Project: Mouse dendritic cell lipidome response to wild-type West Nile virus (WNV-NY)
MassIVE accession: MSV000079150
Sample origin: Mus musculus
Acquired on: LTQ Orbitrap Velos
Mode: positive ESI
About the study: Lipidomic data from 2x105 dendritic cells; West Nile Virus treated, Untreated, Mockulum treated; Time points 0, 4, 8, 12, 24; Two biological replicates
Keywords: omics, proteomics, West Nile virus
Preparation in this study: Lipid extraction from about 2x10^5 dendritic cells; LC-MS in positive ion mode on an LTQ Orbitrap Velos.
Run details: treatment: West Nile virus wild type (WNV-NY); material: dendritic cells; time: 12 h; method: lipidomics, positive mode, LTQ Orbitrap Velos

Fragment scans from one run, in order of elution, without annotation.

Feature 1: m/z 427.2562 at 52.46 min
Mass  norm. int.
197.014  68
210.993  64
213.009  63
229.004  152
265.077  142
279.093  104
281.072  117
295.088  59
297.067  61
427.256  999

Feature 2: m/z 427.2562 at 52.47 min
Mass  norm. int.
164.945  57
178.926  595
194.952  77
247.004  939
261.009  946
263.047  88
277.003  62
329.106  999
345.027  60
347.095  52

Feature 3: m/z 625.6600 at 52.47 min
Mass  norm. int.
95.086  184
117.011  591
312.329  416
313.333  999
314.338  457
418.167  272
435.165  441
436.165  669
437.167  362
513.209  349

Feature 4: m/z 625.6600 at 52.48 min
Mass  norm. int.
312.347  475
313.315  999
314.313  504
339.295  40
418.169  44
419.171  41
512.274  34
568.405  45
569.305  142
608.553  39

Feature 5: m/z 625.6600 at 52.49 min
Mass  norm. int.
312.346  519
313.336  999
314.320  561
339.310  30
418.150  45
419.160  54
512.256  27
513.283  31
568.269  50
569.307  150

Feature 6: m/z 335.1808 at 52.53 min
Mass  norm. int.
205.135  73
213.152  113
215.237  81
223.051  280
243.217  467
271.211  408
277.219  76
279.147  999
281.216  90
283.184  32

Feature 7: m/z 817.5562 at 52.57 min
Mass  norm. int.
161.098  60
163.113  160
179.109  11
184.075  74
195.038  12
203.145  26
217.161  999
219.177  951
235.172  944

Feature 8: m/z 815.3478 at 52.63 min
Mass  norm. int.
116.969  310
184.075  481
185.079  46
186.079  12
195.038  999
219.177  26
509.174  11

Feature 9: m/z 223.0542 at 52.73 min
Mass  norm. int.
143.120  150
157.063  43
159.085  261
165.195  64
179.197  39
183.180  25
195.118  34
205.020  999
205.766  34
207.050  41

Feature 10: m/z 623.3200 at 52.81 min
Mass  norm. int.
147.118  29
148.122  13
245.000  23
295.112  13
377.096  18
378.098  23
433.158  109
434.162  205
435.164  97
623.324  999

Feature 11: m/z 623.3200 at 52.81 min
Mass  norm. int.
377.137  121
378.167  98
433.235  673
434.207  999
435.200  284
454.192  62
510.262  203
511.255  148
566.368  262
567.328  383

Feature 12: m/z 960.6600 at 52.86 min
Mass  norm. int.
388.292  95
621.326  400
622.474  999
623.454  590
900.389  93
924.641  61
931.513  69
941.715  45
943.100  83
943.916  161

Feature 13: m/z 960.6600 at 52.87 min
Mass  norm. int.
340.368  723
455.122  102
608.389  68
610.364  113
621.459  999
622.435  842
623.422  790
643.135  66
689.549  73
942.327  105

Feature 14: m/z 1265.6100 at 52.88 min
Mass  norm. int.
643.338  555
644.329  999
645.321  577
645.930  13

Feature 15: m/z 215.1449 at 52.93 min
Mass  norm. int.
121.164  29
131.157  39
157.180  17
159.059  999
159.894  19
173.180  71
187.160  124
197.149  150
197.792  26

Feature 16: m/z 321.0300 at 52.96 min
Mass  norm. int.
83.082  144
97.105  77
111.114  53
147.033  145
163.146  50
175.138  56
223.061  843
241.112  129
255.046  48
303.325  999

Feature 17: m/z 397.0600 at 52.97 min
Mass  norm. int.
143.087  27
159.083  86
175.018  56
205.044  26
211.055  19
223.055  730
239.050  37
241.065  378
303.022  22
397.065  999

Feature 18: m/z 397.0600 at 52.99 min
Mass  norm. int.
143.076  13
159.076  41
174.997  18
205.048  32
223.057  999
239.049  37
241.072  145
303.014  20
325.271  22
379.273  19

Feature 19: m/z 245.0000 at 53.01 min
Mass  norm. int.
83.068  674
133.106  125
147.130  152
151.072  160
163.005  999
171.094  109
175.177  220
189.125  135
199.104  80
213.175  68

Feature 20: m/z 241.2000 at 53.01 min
Mass  norm. int.
128.063  10
143.087  68
147.022  60
159.082  13
161.098  20
171.094  13
211.055  5
213.070  29
223.054  44
241.198  999

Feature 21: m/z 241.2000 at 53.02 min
Mass  norm. int.
143.043  175
147.064  199
159.181  148
195.225  20
205.237  32
209.251  19
211.078  33
213.059  103
223.064  999
224.243  56

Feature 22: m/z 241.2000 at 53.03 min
Mass  norm. int.
143.084  146
144.085  12
147.046  120
158.985  60
161.896  12
187.178  20
199.965  21
211.043  74
213.059  62
223.054  999

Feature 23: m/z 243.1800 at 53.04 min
Mass  norm. int.
121.126  135
145.125  380
159.120  298
173.068  511
187.178  999
199.247  385
201.056  447
211.220  339
215.109  239
228.193  258

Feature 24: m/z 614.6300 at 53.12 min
Mass  norm. int.
328.400  211
357.095  170
359.006  307
374.790  134
407.910  266
502.403  132
557.322  217
558.475  999
596.456  272
597.483  603

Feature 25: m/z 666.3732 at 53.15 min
Mass  norm. int.
215.146  30
223.054  37
271.209  64
279.117  98
335.181  106
433.159  47
453.128  68
509.191  400
565.254  172
621.317  999

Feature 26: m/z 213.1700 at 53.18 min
Mass  norm. int.
157.103  11
213.166  999

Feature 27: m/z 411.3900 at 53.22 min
Mass  norm. int.
95.087  51
109.102  999
127.113  55
211.178  35
215.950  36
317.314  35
320.376  35
355.150  109
361.061  33
401.914  48

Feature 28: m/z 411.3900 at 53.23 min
Mass  norm. int.
109.095  999
127.057  482
183.103  16
267.245  24
299.307  23
339.179  67
355.237  88
356.172  17
393.469  820
394.404  41

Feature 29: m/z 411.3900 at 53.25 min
Mass  norm. int.
109.099  999
127.007  545
339.228  82
349.288  19
355.243  80
369.266  22
393.438  775
401.696  16

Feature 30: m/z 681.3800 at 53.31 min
Mass  norm. int.
416.308  27
475.666  31
530.402  24
561.666  22
616.227  28
621.453  148
622.370  999
625.440  55
628.262  34
663.567  24
